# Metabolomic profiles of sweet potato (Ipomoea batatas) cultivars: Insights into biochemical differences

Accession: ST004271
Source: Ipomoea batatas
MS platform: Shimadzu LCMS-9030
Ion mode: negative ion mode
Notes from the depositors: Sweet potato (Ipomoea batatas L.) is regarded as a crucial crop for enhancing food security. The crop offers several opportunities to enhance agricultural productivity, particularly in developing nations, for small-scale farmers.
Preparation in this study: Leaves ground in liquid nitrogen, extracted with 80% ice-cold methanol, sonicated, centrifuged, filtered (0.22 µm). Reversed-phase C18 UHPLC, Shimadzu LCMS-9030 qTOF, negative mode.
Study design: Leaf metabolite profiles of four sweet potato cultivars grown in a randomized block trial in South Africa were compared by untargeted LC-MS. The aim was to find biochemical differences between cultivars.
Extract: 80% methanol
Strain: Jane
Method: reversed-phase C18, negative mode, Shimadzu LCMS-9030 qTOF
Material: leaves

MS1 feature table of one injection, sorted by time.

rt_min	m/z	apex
7.42	606.0805	8.9e2
7.42	556.1143	2.6e3
7.42	445.8122	2.4e3
7.42	445.1291	1.2e3
7.42	446.9190	1.2e3
7.42	445.4502	1.1e3
7.42	481.6587	9.8e2
7.42	476.1737	9.7e2
7.42	556.1935	3.4e3
7.42	556.8578	2.4e3
7.42	481.6180	1.3e3
7.42	557.9375	1.3e3
7.42	447.6388	1.1e3
7.42	445.9323	9.0e2
7.43	564.1363	3.2e3
7.43	556.6346	1.1e3
7.43	445.9204	2.2e3
7.43	481.8556	1.5e3
7.43	556.0251	1.3e3
7.43	482.0619	1.1e3
7.43	556.8087	3.0e3
7.43	445.7661	2.2e3
7.43	557.4472	1.6e3
7.43	555.9912	1.6e3
7.43	481.8873	1.4e3
7.43	482.0003	1.4e3
7.43	447.0355	1.3e3
7.43	557.2220	1.2e3
7.43	544.1591	1.1e3
7.44	555.8061	2.4e3
7.44	556.7767	1.8e3
7.44	481.5985	1.1e3
7.44	482.1150	9.8e2
7.44	557.7422	9.6e2
7.44	557.9995	9.4e2
7.44	556.1775	3.3e3
7.44	476.4011	3.2e3
7.44	557.4170	1.9e3
7.44	556.9710	1.7e3
7.44	557.0343	1.5e3
7.44	696.2132	1.3e3
7.44	482.1386	9.5e2
7.44	447.3520	9.5e2
7.45	555.9223	2.1e3
7.45	555.7546	2.0e3
7.45	556.0469	1.8e3
7.45	572.2935	1.6e3
7.45	557.1897	1.5e3
7.45	557.8120	1.4e3
7.45	476.4172	1.4e3
7.45	555.8699	1.3e3
7.45	557.8981	1.2e3
7.45	556.2476	1.1e3
7.45	557.8592	1.9e3
7.45	710.3559	1.3e3
7.45	596.4166	1.0e3
7.45	709.2192	8.8e2
7.45	445.8551	2.2e3
7.45	655.2107	1.5e3
7.45	481.3623	1.3e3
7.45	555.6271	1.1e3
7.45	557.5150	9.1e2
7.46	556.8885	2.1e3
7.46	445.8983	2.0e3
7.46	556.6109	1.3e3
7.46	481.5366	1.2e3
7.46	556.5238	2.6e3
7.46	695.2085	1.9e3
7.46	445.5920	1.5e3
7.46	447.3330	1.0e3
7.46	556.0647	2.8e3
7.46	555.7305	1.5e3
7.46	446.4220	1.5e3
7.46	433.3491	1.1e3
7.46	533.1617	9.7e2
7.47	555.8531	2.5e3
7.47	557.1364	1.8e3
7.47	556.4577	3.2e3
7.47	445.8361	2.4e3
7.47	555.5976	2.3e3
7.47	557.1594	1.6e3
7.47	557.1073	1.5e3
7.47	555.6948	1.4e3
7.47	558.4591	8.8e2
7.48	555.9394	1.9e3
7.48	915.4725	9.4e2
7.48	446.0683	2.3e3
7.48	445.8208	2.0e3
7.48	627.2241	8.8e2
7.48	613.2441	1.1e3
7.49	878.4071	3.4e3
7.49	556.5125	2.1e3
7.49	557.3941	1.6e3
7.49	482.4331	9.7e2
7.49	556.5461	1.8e3
7.49	481.5468	1.1e3
7.50	556.9172	1.8e3
7.50	555.6818	1.4e3
7.50	557.4815	1.3e3
7.50	555.7633	1.1e3
7.50	555.0931	3.4e3
7.50	555.8739	2.6e3
7.50	555.9727	1.7e3
7.50	446.1401	1.2e3
7.50	556.1124	2.8e3
7.50	481.7723	9.2e2
7.51	556.0456	1.8e3
7.51	555.7973	1.6e3
7.51	445.1671	1.2e3
7.51	557.9688	9.6e2
7.51	433.3630	9.4e2
7.51	446.3910	2.4e3
7.51	556.9423	1.4e3
7.51	555.5581	1.2e3
7.51	445.1945	1.1e3
7.51	445.7874	1.7e3
7.51	556.6903	1.5e3
7.51	446.7465	1.5e3
7.52	555.5679	2.3e3
7.52	555.0750	1.6e3
7.52	445.5129	1.4e3
7.52	447.0999	1.4e3
7.52	853.4668	1.1e3
7.53	482.3896	2.2e3
7.53	837.4848	2.0e3
7.53	445.7603	1.7e3
7.53	446.2037	1.6e3
7.53	556.4964	1.3e3
7.53	966.5864	1.3e3
7.53	555.6055	9.7e2
7.53	556.4274	3.6e3
7.53	459.2518	1.5e3
7.53	446.0237	1.2e3
7.53	445.9893	1.1e3
7.53	445.9463	9.3e2
7.53	482.4898	9.0e2
7.53	556.2292	2.4e3
7.53	555.5044	9.2e2
7.54	543.2141	2.3e3
7.54	446.3465	2.2e3
7.54	556.5724	1.5e3
7.54	445.6205	1.1e3
7.54	481.9395	1.0e3
7.54	446.3682	3.1e3
7.54	353.2492	2.7e3
7.54	556.5375	1.6e3
7.54	557.1714	1.5e3
7.54	481.7893	1.4e3
7.54	555.8519	2.5e3
7.54	635.2524	2.3e3
7.54	481.7177	1.5e3
7.54	481.5481	1.2e3
7.54	445.9606	1.0e3
7.54	482.0603	9.5e2
7.55	277.1211	1.1e3
7.55	367.2649	1.0e3
7.55	556.1240	2.6e3
7.55	555.9459	2.4e3
7.55	481.9458	1.2e3
7.55	433.3436	1.1e3
7.56	445.8517	1.6e3
7.56	481.8712	1.4e3
7.56	928.5058	1.2e3
7.56	556.4083	3.2e3
7.56	555.5383	2.4e3
7.56	445.7181	2.0e3
7.56	555.0739	1.5e3
7.56	445.4798	1.2e3
7.56	482.8563	1.2e3
7.56	556.8352	1.2e3
7.56	555.9726	2.2e3
7.56	445.8224	1.5e3
7.56	481.9172	1.3e3
7.56	481.6627	1.3e3
7.56	565.1938	1.2e3
7.56	446.0370	9.9e2
7.56	566.1351	9.2e2
7.57	927.5034	2.3e3
7.57	555.5998	2.0e3
7.57	555.9212	1.9e3
7.57	556.5283	1.8e3
7.57	481.4796	1.5e3
7.57	446.0844	1.5e3
7.57	555.9585	1.3e3
7.57	482.2252	1.3e3
7.57	445.6320	1.2e3
7.57	556.6378	1.1e3
7.57	556.2485	1.0e3
7.57	445.9142	1.9e3
7.57	482.6457	1.4e3
7.57	576.1843	8.8e2
7.57	482.3535	1.3e3
7.57	482.0877	1.2e3
7.57	445.5655	1.1e3
7.57	482.1840	1.0e3
7.58	624.2766	3.3e3
7.58	555.9887	2.2e3
7.58	482.7232	2.0e3
7.58	481.8947	1.9e3
7.58	482.8020	1.6e3
